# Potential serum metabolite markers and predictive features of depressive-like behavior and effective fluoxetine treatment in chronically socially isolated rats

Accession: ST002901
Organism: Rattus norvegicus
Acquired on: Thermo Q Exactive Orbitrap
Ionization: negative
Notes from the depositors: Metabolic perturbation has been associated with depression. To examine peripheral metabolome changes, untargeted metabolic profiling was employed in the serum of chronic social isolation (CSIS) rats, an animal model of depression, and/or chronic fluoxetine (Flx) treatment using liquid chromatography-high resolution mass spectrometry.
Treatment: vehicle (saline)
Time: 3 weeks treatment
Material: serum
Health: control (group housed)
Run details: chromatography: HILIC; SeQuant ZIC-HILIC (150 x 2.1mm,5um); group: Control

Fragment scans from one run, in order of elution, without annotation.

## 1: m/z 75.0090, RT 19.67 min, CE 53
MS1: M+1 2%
MZ = [60.2040, 75.0090]
rel = [7, 100]

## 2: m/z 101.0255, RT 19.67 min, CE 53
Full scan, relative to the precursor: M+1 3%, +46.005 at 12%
MZ = [59.9782, 62.0556, 84.9434, 101.0253]
rel = [69, 80, 87, 100]

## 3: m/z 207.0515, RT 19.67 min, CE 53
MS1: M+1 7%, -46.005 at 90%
MZ = [54.1717, 72.4703, 76.3285, 76.3336, 90.8204, 110.6729, 116.0744, 165.3141, 184.1117]
rel = [80, 86, 82, 89, 89, 100, 91, 96, 94]

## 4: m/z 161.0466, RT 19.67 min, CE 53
MZ = [57.3262, 65.2431, 144.0758]
rel = [77, 98, 100]

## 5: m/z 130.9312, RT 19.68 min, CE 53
MZ = [55.6699, 57.2055, 57.8560, 61.0598, 70.8106, 73.9213]
rel = [89, 93, 82, 83, 84, 100]

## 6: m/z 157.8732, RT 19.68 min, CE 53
MZ = [52.2985, 57.9755, 88.7153, 89.3089, 91.9738, 95.2073, 114.5945, 157.8728]
rel = [11, 100, 14, 20, 19, 16, 15, 31]

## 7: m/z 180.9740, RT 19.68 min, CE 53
MZ = [51.0349, 69.6687, 75.8578, 83.4051, 95.8568, 149.0604, 150.5726, 164.5910, 170.4706]
rel = [67, 75, 78, 80, 80, 86, 90, 73, 100]

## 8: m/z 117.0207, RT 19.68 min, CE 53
MZ = [67.0919, 67.9135, 71.0502, 73.0298, 99.9270, 107.0153]
rel = [29, 30, 38, 34, 100, 38]

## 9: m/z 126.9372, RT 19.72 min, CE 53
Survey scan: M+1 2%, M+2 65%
MZ = [50.5378, 82.9466, 84.5115, 101.9270, 112.1101]
rel = [15, 100, 18, 18, 21]

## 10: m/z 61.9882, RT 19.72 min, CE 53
MZ = [61.9883]
rel = [100]

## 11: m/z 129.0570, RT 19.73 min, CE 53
MZ = [54.4151, 74.3476, 79.1408, 84.9433, 123.4987]
rel = [36, 47, 37, 100, 48]

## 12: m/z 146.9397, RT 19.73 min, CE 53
MZ = [61.9882, 87.9259, 89.0249, 102.9501]
rel = [100, 8, 9, 9]

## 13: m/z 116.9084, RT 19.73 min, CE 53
MZ = [71.0505, 99.9269]
rel = [32, 100]

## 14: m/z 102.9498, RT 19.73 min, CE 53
MZ = [57.0344, 59.0137, 70.9418, 73.0294]
rel = [65, 100, 25, 48]

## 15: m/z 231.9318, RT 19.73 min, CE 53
MZ = [56.3031, 60.3425, 60.6172, 70.1794, 71.3331, 136.5610, 138.1531]
rel = [74, 71, 79, 77, 91, 85, 100]

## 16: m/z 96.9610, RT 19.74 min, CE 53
MZ = [78.9593, 79.9578, 88.1223, 96.9610]
rel = [99, 26, 14, 100]

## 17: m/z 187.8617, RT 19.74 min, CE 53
MZ = [51.0009, 68.7046, 77.6196, 89.4057, 90.6123, 108.4277, 158.5180]
rel = [63, 87, 100, 85, 81, 92, 84]

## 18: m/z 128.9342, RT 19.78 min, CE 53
MZ = [50.4926, 61.6947, 61.9557, 67.2952, 75.1354, 84.9437, 108.3305]
rel = [18, 20, 29, 23, 21, 100, 23]

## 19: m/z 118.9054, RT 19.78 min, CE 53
MZ = [57.1831, 58.4205, 69.4580, 113.8660, 114.5261]
rel = [83, 85, 79, 96, 100]

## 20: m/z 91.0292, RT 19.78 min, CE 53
MZ = [61.0874, 62.9503, 64.0221, 64.0759, 65.9728, 74.0396, 79.0133, 79.9535, 86.8720, 91.0294]
rel = [38, 39, 40, 39, 39, 38, 43, 40, 50, 100]

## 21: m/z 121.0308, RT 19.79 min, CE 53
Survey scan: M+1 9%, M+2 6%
MZ = [61.5386, 61.6946, 95.8528, 98.9353, 104.0506, 121.0308]
rel = [10, 9, 13, 13, 12, 100]

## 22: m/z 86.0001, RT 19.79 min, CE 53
MZ = [50.8375, 59.3412, 63.2287, 74.0562, 86.0002]
rel = [34, 42, 39, 41, 100]

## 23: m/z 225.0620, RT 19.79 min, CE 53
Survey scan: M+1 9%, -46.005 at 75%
MZ = [51.2231, 87.7433, 129.8496, 169.0807]
rel = [67, 100, 83, 97]

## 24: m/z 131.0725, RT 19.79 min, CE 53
MZ = [64.1899, 85.0667, 91.6722, 109.6733]
rel = [77, 100, 78, 84]

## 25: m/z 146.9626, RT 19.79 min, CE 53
MZ = [61.9882, 87.9257, 89.0248, 91.9724, 102.0211, 137.1278]
rel = [100, 5, 8, 4, 4, 4]

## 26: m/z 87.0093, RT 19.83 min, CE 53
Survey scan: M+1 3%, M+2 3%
MZ = [50.3608, 50.7840, 61.8207, 64.2261, 87.0095]
rel = [21, 21, 21, 25, 100]

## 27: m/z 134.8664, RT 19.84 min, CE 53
MZ = [52.9821, 75.0094, 93.8634, 94.9581, 104.0667, 110.1355, 117.1304, 134.8667]
rel = [6, 7, 6, 8, 6, 7, 7, 100]

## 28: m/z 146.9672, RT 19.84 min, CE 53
MZ = [61.9884, 87.9261, 89.0250, 102.9501]
rel = [100, 9, 10, 13]

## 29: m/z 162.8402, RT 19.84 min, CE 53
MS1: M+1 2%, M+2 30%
MZ = [63.6770, 65.7814, 70.3623, 83.1541, 114.2289, 152.6713, 162.8408]
rel = [15, 15, 16, 16, 17, 17, 100]

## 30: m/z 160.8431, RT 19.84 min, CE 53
MZ = [60.0470, 79.0523, 104.9880, 153.9006, 160.8438]
rel = [13, 15, 14, 15, 100]

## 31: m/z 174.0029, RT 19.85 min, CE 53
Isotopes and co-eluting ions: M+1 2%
MZ = [60.2311, 61.9883, 151.8479]
rel = [8, 100, 10]

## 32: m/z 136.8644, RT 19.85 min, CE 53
MZ = [54.1767, 60.0640, 91.7623, 93.0355, 101.1974, 118.6162, 136.8639]
rel = [15, 19, 18, 68, 19, 21, 100]

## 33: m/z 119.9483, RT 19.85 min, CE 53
MZ = [52.9520, 55.2106, 56.9505, 58.1624, 61.9883, 62.7193, 68.2279, 103.6864, 110.5246]
rel = [14, 16, 15, 16, 100, 15, 16, 21, 17]

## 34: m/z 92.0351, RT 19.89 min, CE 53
MZ = [61.2289, 61.4836, 65.8422, 92.0352]
rel = [3, 3, 4, 100]

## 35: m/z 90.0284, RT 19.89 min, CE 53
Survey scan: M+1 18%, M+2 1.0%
MZ = [55.2666, 62.4052, 67.4892, 71.4861, 75.3761, 80.9578, 84.9548, 90.0284]
rel = [4, 5, 5, 5, 5, 5, 5, 100]

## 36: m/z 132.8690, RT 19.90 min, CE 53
MZ = [73.9236, 78.0605, 99.9062, 100.1102, 132.8692]
rel = [6, 6, 5, 5, 100]

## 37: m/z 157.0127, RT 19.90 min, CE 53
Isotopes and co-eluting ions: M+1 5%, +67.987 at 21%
MZ = [65.0925, 76.0543, 81.0739, 89.0251]
rel = [21, 18, 23, 100]

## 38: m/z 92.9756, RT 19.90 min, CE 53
MZ = [51.9079, 65.0145, 65.2837]
rel = [62, 100, 81]

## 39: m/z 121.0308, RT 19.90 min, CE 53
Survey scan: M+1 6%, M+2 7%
MZ = [51.1491, 57.5844, 59.4740, 61.9883, 70.1643, 71.6290, 91.9751, 94.0307, 118.5714]
rel = [33, 39, 34, 100, 41, 38, 66, 75, 40]

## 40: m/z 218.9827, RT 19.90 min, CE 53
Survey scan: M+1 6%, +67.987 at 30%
MZ = [64.0037, 77.0659, 89.0248, 190.9882]
rel = [59, 53, 68, 100]

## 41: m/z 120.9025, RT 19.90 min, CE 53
MZ = [51.4706, 53.4618, 55.7976, 57.2650, 58.9043, 62.8284, 67.2465, 109.2678]
rel = [80, 81, 79, 89, 97, 98, 93, 100]

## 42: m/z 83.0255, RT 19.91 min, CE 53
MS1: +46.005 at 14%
MZ = [65.0192, 75.1706, 77.6717, 83.0255]
rel = [39, 32, 41, 100]

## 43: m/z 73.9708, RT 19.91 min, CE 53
MZ = [56.0602, 56.4775, 67.8509, 73.9708]
rel = [84, 66, 78, 100]

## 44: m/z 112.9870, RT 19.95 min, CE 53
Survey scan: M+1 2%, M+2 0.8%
MZ = [68.9959, 86.4148, 94.9591, 102.4969, 112.9873]
rel = [100, 4, 3, 3, 6]

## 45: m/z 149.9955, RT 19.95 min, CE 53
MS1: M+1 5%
MZ = [52.2022, 101.1674, 101.3752]
rel = [76, 100, 92]

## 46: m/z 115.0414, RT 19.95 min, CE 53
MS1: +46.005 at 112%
MZ = [50.4619, 60.0851, 66.0911, 100.9681]
rel = [75, 82, 81, 100]

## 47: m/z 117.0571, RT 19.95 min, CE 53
MZ = [55.9007, 59.0136, 71.0502, 72.0064, 99.9267, 104.0041]
rel = [40, 56, 49, 59, 100, 47]

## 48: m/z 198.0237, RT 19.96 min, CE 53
MZ = [62.9925, 63.9624, 79.0435, 139.8556, 198.0258]
rel = [46, 100, 50, 58, 82]

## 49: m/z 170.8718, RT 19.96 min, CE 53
MZ = [72.3948, 90.2038, 95.7126, 111.0800, 165.7065, 168.4803]
rel = [78, 97, 86, 84, 93, 100]

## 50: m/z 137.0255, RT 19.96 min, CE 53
MZ = [63.0118, 93.0353, 113.0593, 119.9636]
rel = [17, 100, 19, 20]

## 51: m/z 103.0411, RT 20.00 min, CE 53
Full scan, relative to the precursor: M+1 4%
MZ = [57.0344, 59.0137, 73.0297, 103.0412]
rel = [77, 95, 45, 100]

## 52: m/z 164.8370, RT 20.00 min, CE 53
MZ = [52.2335, 54.9957, 63.7028, 67.2108, 111.3976, 137.6466, 164.8371]
rel = [65, 75, 63, 59, 71, 77, 100]

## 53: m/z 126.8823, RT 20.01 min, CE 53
MZ = [51.6957, 58.4163, 60.5145, 77.2008, 82.9464, 83.9357, 126.8826]
rel = [36, 35, 31, 35, 100, 43, 48]

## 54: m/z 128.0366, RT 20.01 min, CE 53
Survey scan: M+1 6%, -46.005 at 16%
MZ = [53.1940, 56.1157, 59.2693, 70.0481, 85.2773, 88.8131, 99.0477, 128.0368]
rel = [65, 57, 58, 64, 71, 68, 84, 100]

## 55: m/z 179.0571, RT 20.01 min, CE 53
MZ = [57.9755, 58.0762, 63.9294, 70.8942, 94.9650, 122.9608]
rel = [98, 72, 79, 64, 85, 100]

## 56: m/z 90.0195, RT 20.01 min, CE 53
MZ = [55.0940, 83.9270]
rel = [85, 100]

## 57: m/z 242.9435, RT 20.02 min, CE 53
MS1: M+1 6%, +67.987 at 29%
MZ = [50.7761, 70.3917, 118.9682, 120.2535, 146.7735, 193.3603]
rel = [62, 83, 91, 75, 86, 100]

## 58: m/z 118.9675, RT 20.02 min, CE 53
MZ = [90.9719, 104.8279, 115.2666]
rel = [100, 93, 86]

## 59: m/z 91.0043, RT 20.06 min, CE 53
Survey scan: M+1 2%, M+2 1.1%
MZ = [91.0296]
rel = [100]

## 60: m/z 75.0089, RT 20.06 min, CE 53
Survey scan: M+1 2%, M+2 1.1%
MZ = [50.4511, 56.7098, 62.3767, 63.0284, 68.0017, 70.3594, 71.5253, 75.0089]
rel = [6, 7, 7, 7, 7, 7, 8, 100]

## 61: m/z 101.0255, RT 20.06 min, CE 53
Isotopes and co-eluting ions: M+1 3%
MZ = [53.5964, 54.8239, 55.6110, 56.3561, 58.6243, 74.8159, 91.8103]
rel = [77, 100, 96, 77, 94, 100, 90]

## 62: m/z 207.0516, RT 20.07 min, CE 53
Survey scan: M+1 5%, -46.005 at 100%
MZ = [57.0219, 71.8967, 149.1880, 163.8149]
rel = [73, 89, 97, 100]

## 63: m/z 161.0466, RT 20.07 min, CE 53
MZ = [91.9768]
rel = [100]

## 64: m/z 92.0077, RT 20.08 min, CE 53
MZ = [51.1135, 52.2179, 55.8970, 65.3085, 65.6886, 80.2734]
rel = [93, 84, 93, 96, 94, 100]

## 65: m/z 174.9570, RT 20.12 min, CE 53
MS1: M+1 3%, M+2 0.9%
MZ = [90.9722, 105.9600, 118.9677, 146.9625, 174.9570]
rel = [43, 2, 95, 100, 12]

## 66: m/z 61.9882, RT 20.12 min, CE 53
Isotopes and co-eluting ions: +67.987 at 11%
MZ = [61.9883]
rel = [100]

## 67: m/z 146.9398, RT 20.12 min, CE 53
MZ = [58.9588, 60.9706, 61.9883, 87.9262, 90.9725, 118.9678]
rel = [8, 4, 100, 8, 22, 16]

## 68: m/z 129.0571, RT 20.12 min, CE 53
MZ = [84.9436, 91.9759, 103.8001]
rel = [100, 52, 53]

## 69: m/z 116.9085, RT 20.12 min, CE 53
MZ = [57.0699, 57.9919, 73.0298, 99.9270]
rel = [31, 29, 51, 100]

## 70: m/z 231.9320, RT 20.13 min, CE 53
MZ = [52.4938, 78.0640, 91.9768, 135.2740, 141.6790]
rel = [66, 72, 100, 75, 88]

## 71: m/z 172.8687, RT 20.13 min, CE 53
MZ = [52.5544, 60.3158, 74.1452, 86.2865, 91.9747, 104.0383, 115.1114]
rel = [62, 68, 63, 76, 100, 71, 70]

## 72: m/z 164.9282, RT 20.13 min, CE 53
MZ = [51.1752, 58.8473, 79.5539, 80.0022, 86.8299, 91.9740, 148.6212, 152.6109, 161.2174]
rel = [70, 67, 82, 100, 86, 85, 90, 79, 80]

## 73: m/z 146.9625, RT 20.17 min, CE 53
MZ = [58.9588, 61.9882, 87.9258, 90.9721, 102.9497, 118.9676]
rel = [3, 100, 9, 18, 9, 22]

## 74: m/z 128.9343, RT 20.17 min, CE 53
MZ = [66.4005, 80.9417, 83.5889, 84.9438, 93.6208]
rel = [73, 86, 73, 100, 80]
